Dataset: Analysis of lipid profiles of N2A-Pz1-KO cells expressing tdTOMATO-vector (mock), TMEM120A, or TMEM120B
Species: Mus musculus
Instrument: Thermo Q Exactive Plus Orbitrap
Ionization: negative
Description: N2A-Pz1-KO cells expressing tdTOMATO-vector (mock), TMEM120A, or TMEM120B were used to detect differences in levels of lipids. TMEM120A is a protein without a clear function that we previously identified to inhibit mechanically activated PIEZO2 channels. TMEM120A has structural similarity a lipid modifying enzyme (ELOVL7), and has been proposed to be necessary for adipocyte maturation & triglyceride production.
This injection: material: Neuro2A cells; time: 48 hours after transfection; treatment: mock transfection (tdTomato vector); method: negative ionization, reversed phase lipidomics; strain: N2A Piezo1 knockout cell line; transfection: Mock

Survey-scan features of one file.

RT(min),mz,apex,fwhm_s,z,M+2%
9.23,482.7560,5.6e4,6,-,-
9.23,481.2265,5.1e4,16,-,-
9.23,444.9724,4.8e4,8,-,-
9.23,508.3035,4.6e4,5,-,-
9.24,1023.5477,1.6e5,6,1,-
9.24,549.3019,9.1e4,18,-,-
9.24,1047.5472,8.8e4,6,-,-
9.24,644.2965,7.7e4,11,-,-
9.24,641.2876,7.2e4,13,-,-
9.24,461.4038,6.2e4,7,-,-
9.24,223.0281,6.0e4,9,-,-
9.24,598.2546,5.9e4,11,-,-
9.24,233.0296,5.5e4,39,-,-
9.24,954.5709,5.3e4,8,-,-
9.24,339.1394,5.2e4,11,-,-
9.24,276.1603,4.9e4,8,-,-
9.24,240.0592,4.7e4,8,-,-
9.25,1025.5665,1.6e5,6,1,-
9.25,611.3201,1.4e5,11,-,-
9.25,233.0452,9.2e4,6,-,-
9.25,417.2409,6.6e4,11,-,-
9.25,997.6199,6.0e4,5,-,-
9.25,437.2573,5.6e4,9,-,-
9.25,480.2907,5.6e4,5,-,-
9.25,571.3517,5.0e4,10,-,-
9.25,430.3536,4.5e4,16,-,-
9.26,321.2103,3.2e5,12,-,-
9.26,713.3527,1.3e5,8,1,-
9.26,535.3037,1.0e5,14,-,-
9.26,219.0314,8.7e4,4,1,-
9.26,232.0489,7.3e4,21,-,-
9.26,281.2120,7.3e4,18,-,-
9.26,499.9217,5.9e4,8,-,-
9.26,1049.6807,4.4e4,5,-,-
9.26,664.2838,3.5e5,19,1,-
9.26,640.2841,2.1e5,12,-,-
9.26,746.2877,1.4e5,20,-,-
9.26,527.3250,9.5e4,7,-,-
9.26,315.2538,7.4e4,14,-,-
9.26,1000.5516,7.2e4,6,-,-
9.26,975.5496,5.8e4,10,-,-
9.26,275.1135,5.5e4,10,-,-
9.26,388.3065,5.3e4,12,-,-
9.26,1043.6127,4.8e4,16,-,-
9.26,568.3520,4.4e4,22,-,-
9.27,483.2994,1.5e5,10,-,-
9.27,688.2854,1.3e5,12,1,-
9.27,479.2863,8.4e4,11,-,-
9.27,480.2990,6.9e4,7,-,-
9.27,1027.5779,6.8e4,10,-,-
9.27,353.2154,6.2e4,13,-,-
9.27,416.0217,5.4e4,6,-,-
9.27,457.2355,5.0e4,8,-,-
9.28,449.0415,4.6e4,8,-,-
9.29,559.2844,2.2e5,13,-,-
9.29,205.1597,2.2e5,10,-,-
9.29,622.3724,1.0e5,9,-,-
9.29,722.2880,9.8e4,12,-,-
9.29,267.1600,8.5e4,18,-,-
9.29,953.5679,8.3e4,10,-,-
9.29,549.0357,7.3e4,8,-,-
9.29,375.2365,5.5e4,10,-,-
9.30,828.2916,7.3e4,9,-,-
9.30,514.2935,6.6e4,9,-,-
9.31,439.2732,2.2e5,10,1,-
9.31,207.9945,6.1e4,10,-,-
9.31,274.1447,4.8e4,14,-,-
9.32,488.2779,3.5e5,12,1,-
9.32,747.2912,6.1e4,18,-,-
9.33,361.1869,6.7e4,8,-,-
9.33,454.2841,4.3e4,6,-,-
9.34,523.3037,5.0e4,12,-,-
9.35,216.0383,1.0e5,18,-,-
9.35,291.0073,7.9e4,9,-,-
9.35,470.2542,6.4e4,7,-,-
9.35,202.0383,4.4e4,11,-,-
9.36,339.2902,1.0e5,12,-,-
9.36,251.1652,8.4e4,5,-,-
9.36,233.0452,6.9e4,8,-,-
9.36,485.2669,5.3e4,7,-,-
9.36,327.1560,5.2e4,15,-,-
9.37,526.3504,6.2e4,9,-,-
9.37,1077.6175,5.5e4,16,-,-
9.37,612.3049,4.3e4,7,-,-
9.38,995.6137,2.8e5,6,1,-
9.38,729.3836,9.2e4,4,1,-
9.38,718.3532,3.5e5,10,-,-
9.38,971.6142,1.9e5,7,-,-
9.38,530.3012,1.6e5,11,1,-
9.38,800.3571,9.7e4,8,-,-
9.38,622.3337,9.4e4,10,-,-
9.38,469.2932,6.1e4,6,-,-
9.38,361.2745,6.0e4,12,-,-
9.38,710.3659,4.5e4,5,-,-
9.39,697.3582,6.3e4,14,-,-
9.40,616.3619,1.7e5,11,1,-
9.40,409.2723,9.0e4,5,-,-
9.40,1131.6843,8.9e4,9,1,-
9.40,763.3285,7.1e4,4,-,-
9.40,698.3651,6.3e4,9,-,-
9.40,365.1653,5.1e4,8,-,-
9.41,480.3092,3.4e5,10,1,-
9.41,214.1893,1.8e5,12,-,-
9.41,719.3565,1.2e5,8,-,-
9.41,403.2678,1.1e5,17,-,-
9.41,223.1703,8.8e4,13,-,-
9.41,232.0851,5.6e4,13,-,-
9.41,652.3230,5.0e4,6,-,-
9.42,1021.6285,2.4e5,9,-,-
9.42,211.1703,9.4e4,35,-,-
9.42,972.6177,7.9e4,9,-,-
9.42,1158.7028,6.9e4,8,-,-
9.42,221.0257,6.0e4,7,-,-
9.42,402.2714,5.8e4,16,-,-
9.42,481.3013,5.8e4,3,-,-
9.42,554.7604,5.2e4,10,-,-
9.42,512.3071,5.1e4,6,-,-
9.42,1103.6324,4.9e4,10,-,-
9.43,681.3244,3.0e5,10,-,-
9.43,557.3205,1.5e5,12,-,-
9.43,1120.6710,1.1e5,6,1,-
9.43,532.2983,6.7e4,12,-,-
9.43,1103.7198,5.9e4,6,-,-
9.43,412.3430,5.4e4,15,-,-
9.43,295.1888,4.7e4,9,-,-
9.43,279.2327,4.5e4,8,-,-
9.44,475.2892,2.0e5,11,-,-
9.44,257.2122,8.2e4,10,-,-
9.44,261.0242,7.6e4,4,-,-
9.44,649.3354,7.3e4,15,-,-
9.44,365.2331,7.0e4,5,-,-
9.44,558.3571,5.6e4,6,-,-
9.44,801.3605,5.3e4,12,-,-
9.44,506.3068,4.9e4,16,-,-
9.45,318.2140,6.4e4,12,-,-
9.45,405.1362,5.9e4,7,-,-
9.45,666.3612,4.4e4,11,-,-
9.45,1094.6561,1.2e5,8,1,-
9.45,1157.6995,1.1e5,8,-,-
9.45,579.3070,9.5e4,7,-,-
9.45,480.2892,5.0e4,5,-,-
9.46,608.2963,3.3e5,9,1,-
9.46,605.3646,2.8e5,9,1,-
9.46,298.2467,2.1e5,27,-,-
9.46,1022.6322,1.3e5,10,-,-
9.46,1047.6436,1.3e5,7,1,-
9.46,403.1391,1.0e5,10,-,-
9.46,343.1888,4.9e4,3,-,-
9.46,553.9295,4.3e4,10,-,-
9.47,682.3276,1.2e5,8,-,-
9.47,432.8675,5.5e4,16,-,-
9.47,234.9757,5.4e4,22,-,-
9.47,273.9764,4.9e4,6,-,-
9.47,229.1444,4.4e4,6,-,-
9.48,720.5191,1.1e5,11,1,-
9.48,201.1746,1.1e5,7,-,-
9.48,1019.6348,9.5e4,4,-,-
9.48,643.3803,8.0e4,6,-,-
9.48,203.0347,6.5e4,12,-,-
9.48,387.1559,5.6e4,10,-,-
9.48,445.1794,5.4e4,10,-,-
9.48,466.1346,5.1e4,15,-,-
9.48,695.5070,4.6e4,5,-,-
9.48,650.4036,4.3e4,4,-,-
9.49,295.1580,1.3e5,5,-,-
9.49,363.1762,1.2e5,9,-,-
9.49,401.1420,1.1e5,11,-,-
9.49,628.2841,1.0e5,8,-,-
9.49,263.1834,9.4e4,9,-,-
9.49,285.2433,9.1e4,13,-,-
9.49,235.1702,8.2e4,4,-,-
9.49,309.1738,5.1e4,9,-,-
9.49,443.2628,4.9e4,3,-,-
9.50,546.2807,2.7e5,14,1,-
9.50,486.8973,7.7e4,13,-,-
9.50,288.0306,7.7e4,4,-,-
9.50,399.3478,5.9e4,8,-,-
9.50,377.2460,5.8e4,8,-,-
9.50,253.2172,5.3e4,9,-,-
9.50,307.2277,4.7e4,4,-,-
9.51,201.1770,2.2e5,9,-,-
9.51,737.3885,1.6e5,8,-,-
9.51,461.2671,1.2e5,16,-,-
9.51,694.5039,1.0e5,8,-,-
9.51,529.3020,7.2e4,11,-,-
9.51,388.1551,4.4e4,15,-,-
9.51,439.1159,4.3e4,6,-,-
9.51,690.3012,8.1e4,11,-,-
9.51,648.3877,5.8e4,4,-,-
9.51,428.3380,5.1e4,7,-,-
9.52,261.1877,3.5e5,12,-,-
9.52,421.2722,1.2e5,12,-,-
9.52,260.1913,1.2e5,9,-,-
9.52,259.1913,7.6e4,12,-,-
9.52,303.2020,6.1e4,11,-,-
9.52,464.1378,5.2e4,15,-,-
9.53,578.3104,8.8e4,13,-,-
9.53,218.0335,5.5e4,7,-,-
9.53,769.4161,4.5e4,6,-,-
9.54,973.6299,3.1e5,8,1,24
